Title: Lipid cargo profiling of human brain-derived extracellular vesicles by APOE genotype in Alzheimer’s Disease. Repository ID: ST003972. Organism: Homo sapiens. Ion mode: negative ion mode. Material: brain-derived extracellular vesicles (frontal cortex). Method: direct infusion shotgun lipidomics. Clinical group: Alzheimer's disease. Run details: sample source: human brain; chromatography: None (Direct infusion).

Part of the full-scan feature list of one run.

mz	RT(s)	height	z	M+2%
873.680	136	7.4e4	-	-
875.679	137	8.7e4	-	-
631.509	137	7.2e4	-	-
889.577	137	7.6e4	-	-
684.588	138	2.1e5	-	-
866.520	138	9.2e4	-	-
807.552	138	8.6e4	-	-
827.563	138	7.5e4	-	-
916.521	138	6.9e4	-	-
602.520	138	2.0e5	-	-
934.666	138	1.5e5	-	-
821.518	138	8.8e4	-	-
943.805	138	8.3e4	-	-
760.552	138	8.2e4	-	-
752.560	139	1.1e5	-	-
858.625	139	8.8e4	-	-
763.511	139	8.3e4	-	-
578.275	139	7.7e4	-	-
594.342	139	7.1e4	-	-
818.532	140	1.3e5	-	-
856.499	140	7.4e4	-	-
736.990	140	7.3e4	-	-
682.508	142	1.0e5	-	-
659.539	142	8.9e4	-	-
846.505	142	7.0e4	-	-
793.600	143	3.5e5	-	-
738.504	143	1.8e5	-	-
736.488	143	1.2e5	-	-
658.239	143	1.1e5	-	-
659.520	143	9.4e4	-	-
779.521	143	8.5e4	-	-
870.552	143	8.1e4	-	-
581.435	143	7.7e4	-	-
629.492	143	4.5e5	-	-
834.566	143	1.3e5	-	-
754.517	143	8.3e4	-	-
794.568	143	7.8e4	-	-
726.481	143	7.6e4	-	-
558.314	143	7.0e4	-	-
682.592	144	7.7e5	1	-
942.810	144	1.5e5	-	-
823.533	144	1.4e5	-	-
827.563	144	8.9e4	-	-
631.545	144	8.2e4	-	-
681.579	144	7.4e4	-	-
845.537	144	7.3e4	-	-
795.598	144	1.0e5	-	-
756.519	144	8.5e4	-	-
654.561	144	8.4e4	-	-
860.539	145	1.2e5	-	-
801.549	147	2.3e5	-	-
846.640	147	2.0e5	-	-
926.935	147	1.5e5	-	-
842.549	147	1.2e5	-	-
826.518	147	1.2e5	-	-
854.503	147	1.0e5	-	-
752.560	147	9.7e4	-	-
922.658	147	9.6e4	-	-
715.573	147	9.6e4	-	-
808.932	147	8.6e4	-	-
763.570	147	7.2e4	-	-
974.833	147	2.8e5	-	-
742.498	147	1.1e5	-	-
782.568	147	7.1e4	-	-
729.564	148	8.1e4	-	-
556.305	148	7.1e4	-	-
949.567	148	7.0e4	-	-
845.568	148	1.3e5	-	-
930.637	148	9.1e4	-	-
728.525	148	7.0e4	-	-
668.576	149	8.1e4	-	-
737.511	149	7.2e4	-	-
759.519	149	2.4e5	-	-
768.515	149	2.3e5	-	-
852.507	149	2.2e5	-	-
684.608	149	1.9e5	-	-
564.331	149	9.4e4	-	-
858.929	149	9.2e4	-	-
935.671	149	8.0e4	-	-
557.321	149	7.0e4	-	-
600.513	150	3.2e6	1	31
598.498	150	9.2e5	-	-
972.836	150	7.7e5	-	-
628.545	150	5.1e5	-	-
938.834	150	2.7e5	-	-
836.946	150	1.7e5	-	-
875.659	150	1.5e5	-	-
819.519	150	1.5e5	-	-
872.676	150	1.4e5	-	-
934.540	150	8.7e4	-	-
818.583	150	8.6e4	-	-
819.493	150	8.4e4	-	-
828.578	150	7.7e4	-	-
822.580	150	9.8e5	-	-
763.554	150	4.1e5	-	-
740.501	150	2.7e5	-	-
725.477	150	2.0e5	-	-
752.501	150	2.0e5	1	-
725.939	150	1.3e5	-	-
892.646	150	1.3e5	-	-
863.640	150	1.2e5	-	-
856.536	150	1.0e5	-	-
823.566	150	9.6e4	-	-
657.580	150	9.5e4	-	-
943.805	150	9.0e4	-	-
817.505	150	8.3e4	-	-
832.645	150	7.3e4	-	-
919.676	150	7.0e4	-	-
643.448	150	7.0e4	-	-
703.507	150	6.9e4	-	-
766.573	151	1.6e6	-	-
797.549	151	1.1e6	-	-
792.533	151	5.6e5	-	-
657.524	151	3.2e5	-	-
888.569	151	2.9e5	1	-
825.580	151	1.5e5	-	-
782.533	151	1.3e5	-	-
940.831	151	1.2e5	-	-
710.472	151	1.0e5	-	-
914.586	151	9.3e4	-	-
643.555	151	9.1e4	-	-
800.505	151	8.1e4	-	-
610.452	151	7.3e4	-	-
838.525	151	9.5e4	-	-
694.475	151	9.1e4	-	-
845.631	151	8.6e4	-	-
900.527	151	8.0e4	-	-
756.519	152	8.1e4	-	-
802.522	153	1.6e5	-	-
872.843	153	1.1e5	-	-
776.438	153	8.4e4	-	-
714.302	153	8.3e4	-	-
918.545	153	7.5e4	-	-
853.580	153	9.0e4	-	-
868.608	153	8.8e4	-	-
870.624	153	8.6e4	-	-
828.539	154	7.6e4	-	-
726.482	154	7.2e4	-	-
594.380	155	7.4e4	-	-
714.501	156	8.5e4	-	-
736.406	156	7.4e4	-	-
954.929	157	7.2e4	-	-
973.839	159	1.7e5	-	-
625.945	159	1.3e5	-	-
904.950	159	9.3e4	-	-
627.560	159	8.8e4	-	-
787.856	159	8.6e4	-	-
830.519	159	7.8e4	-	-
872.567	159	7.7e4	-	-
799.552	159	7.3e4	-	-
954.844	159	7.0e4	-	-
902.936	159	7.0e4	-	-
804.540	160	8.8e4	-	-
736.990	160	8.4e4	-	-
710.973	160	7.7e4	-	-
882.514	160	1.4e5	-	-
866.520	160	8.7e4	1	-
562.315	160	7.0e4	-	-
975.923	161	1.0e5	-	-
920.925	161	7.7e4	-	-
835.569	161	7.4e4	-	-
699.479	162	1.4e5	-	-
918.667	162	1.1e5	-	-
763.526	162	8.1e4	-	-
870.624	162	7.1e4	-	-
578.276	163	7.8e4	-	-
781.521	163	7.1e4	-	-
754.517	164	8.5e4	-	-
562.588	166	8.6e4	-	-
560.591	166	7.9e4	-	-
854.502	169	7.0e4	-	-
610.452	170	8.2e4	-	-
592.363	170	7.7e4	-	-
736.488	172	7.8e4	-	-
630.208	172	7.1e4	-	-
797.566	172	8.1e4	-	-
560.455	175	7.0e4	-	-
777.565	176	7.7e4	-	-
660.555	176	7.2e4	-	-
810.566	176	8.9e4	-	-
888.569	180	3.1e5	1	-
942.928	180	1.1e5	-	-
936.843	180	1.0e5	-	-
804.541	180	8.0e4	-	-
594.380	180	7.8e4	-	-
922.658	180	7.3e4	-	-
714.500	180	7.1e4	-	-
736.990	180	8.5e4	-	-
668.576	180	7.6e4	-	-
934.540	180	7.6e4	-	-
630.208	180	7.2e4	-	-
852.844	187	6.6e5	1	-
817.581	187	2.7e5	-	-
970.942	187	2.6e5	-	-
711.479	187	2.4e5	2	-
919.639	187	2.3e5	-	-
659.948	187	2.3e5	-	-
785.554	187	2.1e5	-	-
576.955	187	1.9e5	-	-
921.852	187	1.9e5	-	-
791.558	187	1.9e5	-	-
908.643	187	1.9e5	-	-
801.549	187	1.9e5	-	-
792.938	187	1.8e5	-	-
640.348	187	1.6e5	1	-
738.505	187	1.6e5	1	-
770.954	187	1.5e5	-	-
992.925	187	1.5e5	-	-
901.547	187	1.4e5	-	-
819.519	187	1.3e5	-	-
867.597	187	1.3e5	-	-
580.326	187	1.2e5	-	-
582.284	187	1.2e5	-	-
910.555	187	1.1e5	-	-
973.786	187	1.0e5	-	-
850.560	187	1.0e5	-	-
720.861	187	9.5e4	-	-
624.954	187	8.7e4	-	-
812.510	187	8.4e4	-	-
859.936	187	7.6e4	-	-
899.531	187	7.3e4	-	-
918.545	187	7.2e4	-	-
693.446	187	7.2e4	-	-
776.438	187	7.1e4	2	-
808.932	187	7.1e4	-	-
902.841	187	7.0e4	-	-
952.838	187	3.0e6	1	-
886.846	187	2.3e6	1	-
565.440	187	6.6e5	1	32
820.855	187	5.4e5	-	-
786.853	187	5.1e5	-	-
559.954	187	3.2e5	-	-
936.940	187	3.2e5	-	-
642.947	187	3.0e5	-	-
870.948	187	3.0e5	1	-
724.989	187	2.9e5	2	-
692.944	187	2.8e5	-	-
726.502	187	2.8e5	2	-
918.836	187	2.7e5	1	-
609.950	187	2.7e5	-	-
592.950	187	2.6e5	-	-
709.945	187	2.1e5	-	-
742.941	187	1.9e5	-	-
775.936	187	1.9e5	1	-
958.923	187	1.9e5	-	-
759.942	187	1.8e5	-	-
892.931	187	1.8e5	-	-
842.935	187	1.7e5	-	-
925.927	187	1.6e5	-	-
879.608	187	1.6e5	-	-
675.942	187	1.6e5	1	-
786.568	187	1.6e5	-	-
825.933	187	1.5e5	-	-
908.926	187	1.4e5	1	-
844.609	187	1.4e5	-	-
754.539	187	1.4e5	-	-
726.947	187	1.4e5	-	-
626.952	187	1.4e5	-	-
699.981	187	1.3e5	-	-
826.941	187	1.3e5	-	-
774.543	187	1.2e5	-	-
698.472	187	1.2e5	2	-
776.559	187	1.2e5	-	-
748.501	187	1.2e5	-	-
769.504	187	1.2e5	-	-
860.943	187	1.2e5	-	-
865.656	187	1.2e5	-	-
796.516	187	1.1e5	-	-
877.629	187	1.1e5	-	-
809.938	187	1.0e5	-	-
826.562	187	1.0e5	-	-
968.946	187	9.9e4	-	-
804.956	187	9.5e4	-	-
914.586	187	8.9e4	-	-
868.952	187	8.9e4	-	-
768.958	187	8.9e4	-	-
685.611	187	8.3e4	-	-
881.521	187	8.3e4	-	-
863.640	187	8.3e4	-	-
960.937	187	8.1e4	-	-
643.555	187	8.1e4	-	-
763.527	187	7.9e4	-	-
627.561	187	7.5e4	-	-
596.358	187	7.4e4	-	-
728.525	187	7.2e4	-	-
714.302	187	7.2e4	-	-
556.305	187	7.0e4	-	-
560.455	187	6.9e4	-	-
805.522	187	6.9e4	-	-
902.936	188	8.5e4	-	-
991.919	188	7.1e4	-	-
744.557	189	2.4e5	-	-
875.930	189	1.4e5	-	-
818.583	189	8.7e4	-	-
760.552	189	8.2e4	-	-
752.560	189	8.2e4	-	-
710.974	189	7.7e4	-	-
660.555	189	7.2e4	-	-
736.488	189	7.2e4	-	-
858.625	189	7.1e4	-	-
754.943	190	1.4e5	-	-
654.949	190	1.2e5	-	-
760.949	190	1.1e5	-	-
820.934	190	1.1e5	-	-
988.846	190	1.1e5	-	-
821.858	190	1.0e5	-	-
853.509	190	1.0e5	-	-
854.936	190	7.6e4	-	-
693.445	192	7.9e4	-	-
941.923	192	7.1e4	-	-
746.510	199	1.0e5	-	-
792.555	199	9.0e4	-	-
787.569	199	7.8e4	-	-
752.561	199	7.1e4	-	-
861.663	200	7.7e4	-	-
791.542	200	9.8e4	-	-
592.950	205	2.9e5	-	-
925.927	205	1.8e5	-	-
576.955	205	1.7e5	-	-
626.952	205	1.5e5	-	-
676.949	205	1.2e5	-	-
858.929	205	1.2e5	1	-
934.945	205	1.2e5	-	-
826.436	205	8.5e4	-	-
610.452	205	7.6e4	-	-
619.918	205	7.5e4	-	-
560.455	205	7.4e4	-	-
991.920	205	7.1e4	-	-
821.536	210	7.6e4	-	-
797.566	210	7.6e4	-	-
843.596	219	9.7e4	-	-
913.583	219	7.8e4	-	-
941.806	219	1.5e5	-	-
861.643	219	1.4e5	-	-
852.506	219	9.6e4	-	-
680.576	219	8.4e4	-	-
818.550	219	7.3e4	-	-
810.566	227	7.1e4	-	-
887.559	232	7.1e5	-	-
857.519	232	4.9e5	-	-
586.497	232	4.5e5	-	-
905.623	232	4.2e5	-	-
883.536	232	3.8e5	1	-
559.953	232	3.6e5	-	-
863.567	232	3.4e5	-	-
932.651	232	3.2e5	-	-
918.636	232	2.7e5	-	-
893.623	232	2.7e5	-	-
629.492	232	2.6e5	-	-
592.950	232	2.5e5	-	-
742.941	232	2.3e5	-	-
692.944	232	2.3e5	-	-
659.948	232	2.1e5	-	-
892.932	232	2.1e5	-	-
724.487	232	2.0e5	-	-
709.945	232	2.0e5	-	-
825.933	232	1.9e5	-	-
657.524	232	1.7e5	-	-
792.938	232	1.7e5	-	-
759.942	232	1.5e5	-	-
992.925	232	1.5e5	-	-
925.928	232	1.5e5	-	-
693.472	232	1.5e5	1	-
711.981	232	1.4e5	-	-
875.931	232	1.4e5	-	-
759.539	232	1.4e5	-	-
833.519	232	1.4e5	-	-
958.923	232	1.3e5	-	-
725.939	232	1.3e5	-	-
859.536	232	1.2e5	-	-
767.543	232	1.2e5	-	-
655.508	232	1.1e5	-	-
886.608	232	1.1e5	-	-
879.608	232	1.1e5	-	-
858.929	232	1.0e5	-	-
867.596	232	1.0e5	-	-
762.522	232	1.0e5	-	-
744.519	232	9.2e4	-	-
901.547	232	9.1e4	-	-
942.928	232	9.0e4	-	-
809.938	232	9.0e4	1	-
619.918	232	8.3e4	-	-
631.488	232	8.0e4	-	-
910.555	232	7.7e4	-	-
660.449	232	7.7e4	-	-
804.540	232	7.6e4	-	-
693.446	232	7.6e4	-	-
991.919	232	7.3e4	-	-
885.551	234	4.1e6	1	-
794.548	234	3.8e6	1	31
600.513	234	2.1e6	1	30
765.569	234	1.7e6	1	27
768.532	234	1.5e6	1	33
888.625	234	1.4e6	1	-
906.636	234	8.6e5	1	12
904.620	234	7.7e5	-	-
902.640	234	6.2e5	1	26
598.498	234	5.5e5	1	30
682.592	234	5.2e5	1	23
822.580	234	5.0e5	1	27
